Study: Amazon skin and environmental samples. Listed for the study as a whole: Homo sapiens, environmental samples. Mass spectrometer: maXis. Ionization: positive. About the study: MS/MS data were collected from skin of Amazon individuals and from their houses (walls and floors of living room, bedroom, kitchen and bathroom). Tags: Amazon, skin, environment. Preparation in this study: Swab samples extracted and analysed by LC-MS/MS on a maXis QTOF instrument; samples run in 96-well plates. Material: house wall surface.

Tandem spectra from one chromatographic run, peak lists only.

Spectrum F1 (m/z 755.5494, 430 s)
99.0802:366 101.0960:205 115.0741:186 117.0895:172 157.1223:999 215.1638:531 273.2061:170 751.5155:178 752.5181:312 753.4547:205

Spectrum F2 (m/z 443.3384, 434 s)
109.1002:178 125.0971:119 155.1462:118 285.2397:141 299.2602:163 315.2372:120 425.3814:225 441.2919:120 441.3233:250 443.3368:999

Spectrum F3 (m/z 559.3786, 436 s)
111.0792:86 185.0801:109 203.0917:129 214.1099:93 243.1290:92 285.2402:88 413.2888:320 556.4096:99 557.3645:577 559.3795:999

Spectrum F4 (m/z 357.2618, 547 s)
89.0567:39 101.0566:36 130.0622:31 221.1281:41 279.2318:32 318.1749:31 331.1633:32 355.2822:120 355.3741:36 357.2604:999

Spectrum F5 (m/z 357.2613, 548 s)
87.1067:23 95.0819:20 119.0507:21 178.1374:20 249.1872:26 283.0479:19 302.1124:26 355.2362:23 355.2796:138 357.2603:999

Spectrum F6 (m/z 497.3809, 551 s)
139.0783:32 267.1541:40 455.3106:49 479.3989:36 494.3561:67 494.4245:33 494.5682:91 495.3560:119 495.5676:74 497.3809:999

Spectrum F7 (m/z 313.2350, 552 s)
85.0980:29 151.9879:50 167.1291:29 212.1454:35 215.1471:31 259.0530:37 278.2095:29 295.2325:36 311.2238:35 313.2368:999

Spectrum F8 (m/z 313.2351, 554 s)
134.9871:36 191.1072:33 215.1090:51 223.1517:36 227.1400:46 256.1014:39 257.2289:37 294.1866:34 311.2502:38 313.2358:999

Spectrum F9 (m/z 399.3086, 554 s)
95.0839:83 101.0586:43 108.0898:50 145.1068:47 147.1158:44 188.0987:49 199.0725:83 254.0967:42 397.3875:125 399.3101:999

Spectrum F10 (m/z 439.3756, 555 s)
95.0877:51 98.9827:29 137.1040:29 165.1607:25 225.2214:57 287.0556:25 361.2439:28 419.4168:28 421.3602:37 439.3772:999

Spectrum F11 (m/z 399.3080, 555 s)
83.0851:42 95.0896:44 97.1047:39 147.1194:40 323.2798:41 347.1502:41 369.2760:44 397.2914:47 397.3769:61 399.3093:999

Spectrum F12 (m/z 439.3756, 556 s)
83.0851:36 95.0828:33 123.1159:58 163.1484:38 170.1212:38 420.3087:33 423.3875:41 437.3564:69 437.4522:52 439.3745:999

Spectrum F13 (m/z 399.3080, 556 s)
142.0929:35 146.1069:43 147.1172:57 157.1432:35 172.1023:46 239.2458:36 299.1667:55 316.1490:41 397.3820:53 399.3083:999

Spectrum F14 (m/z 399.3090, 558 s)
109.0966:36 172.0973:33 187.1102:34 239.2368:56 240.1602:37 285.2767:35 299.1664:53 397.3472:72 397.3807:67 399.3085:999

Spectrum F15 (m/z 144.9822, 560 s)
85.0777:79 102.0682:107 103.9572:115 121.9657:999 122.9652:53 123.9371:57 131.9611:307 144.9814:614

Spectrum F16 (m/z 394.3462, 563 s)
158.9948:42 239.1505:39 322.2561:93 323.2606:47 329.2407:35 355.2346:37 377.3235:72 378.3299:37 379.3092:57 394.3473:999

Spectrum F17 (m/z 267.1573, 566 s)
87.0436:90 101.0589:258 172.0972:315 173.0990:87 186.1124:360 187.1119:90 208.1161:77 228.1446:79 249.1448:132 267.1588:999

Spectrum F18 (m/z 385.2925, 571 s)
135.1003:59 141.1681:56 172.1000:63 239.1416:61 292.0287:69 299.0933:59 383.2201:55 383.2735:52 383.3261:132 385.2935:999

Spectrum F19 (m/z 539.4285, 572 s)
103.0751:44 469.3405:43 536.6004:44 536.6168:41 536.6285:48 537.3052:44 537.3701:213 537.4505:50 537.8702:145 539.4299:999

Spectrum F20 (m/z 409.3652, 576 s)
165.0917:62 219.2044:60 263.0419:55 311.2232:61 349.1957:55 407.2279:73 407.2361:54 407.3509:71 407.3797:80 409.3655:999

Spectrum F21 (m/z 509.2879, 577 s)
141.1726:195 142.9400:372 267.1527:255 273.1790:931 287.1936:768 301.2122:999 353.1381:586 354.1384:404 367.1512:266 381.1661:627

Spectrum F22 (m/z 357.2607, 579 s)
113.1306:23 127.1089:23 147.0386:29 158.9655:25 228.1358:28 311.1287:18 340.2436:20 354.1754:25 355.2840:117 357.2618:999

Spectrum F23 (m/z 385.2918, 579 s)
119.0876:45 161.0931:60 249.1497:46 260.2989:59 329.1544:55 367.2733:48 382.7958:83 383.2060:72 383.3121:134 385.2931:999

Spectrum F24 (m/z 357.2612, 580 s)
114.0928:20 137.1393:23 143.0119:20 205.0791:24 227.1583:20 327.2677:32 327.9766:30 341.1909:24 355.2815:138 357.2627:999

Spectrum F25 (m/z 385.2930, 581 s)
101.0727:61 107.9660:57 111.0868:66 229.1552:56 256.2831:54 338.3360:56 361.1806:58 383.2821:157 383.3201:64 385.2921:999

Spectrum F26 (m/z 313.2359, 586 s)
108.0838:31 162.0917:46 186.1193:35 240.1146:32 255.1388:32 279.2254:32 289.0540:34 295.1734:51 311.2381:37 313.2370:999

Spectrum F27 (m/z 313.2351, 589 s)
85.1034:45 208.1163:32 212.1653:38 225.1488:38 245.1679:31 270.1769:67 292.7119:36 311.1793:41 311.2094:48 313.2347:999

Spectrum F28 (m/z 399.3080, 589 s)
143.0141:34 167.0543:34 173.1003:32 199.0797:33 274.2442:34 299.1551:34 315.1815:40 397.2852:41 397.3462:63 399.3093:999

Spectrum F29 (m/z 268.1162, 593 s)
87.0463:332 101.0597:270 169.1215:130 172.0963:691 186.1117:739 187.1148:270 218.0199:130 249.1466:209 250.1476:140 268.1166:999

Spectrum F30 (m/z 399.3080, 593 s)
199.0762:42 231.8714:40 275.1997:45 283.2756:40 287.2680:42 288.2528:40 299.1606:69 346.2213:40 397.2882:72 399.3086:999
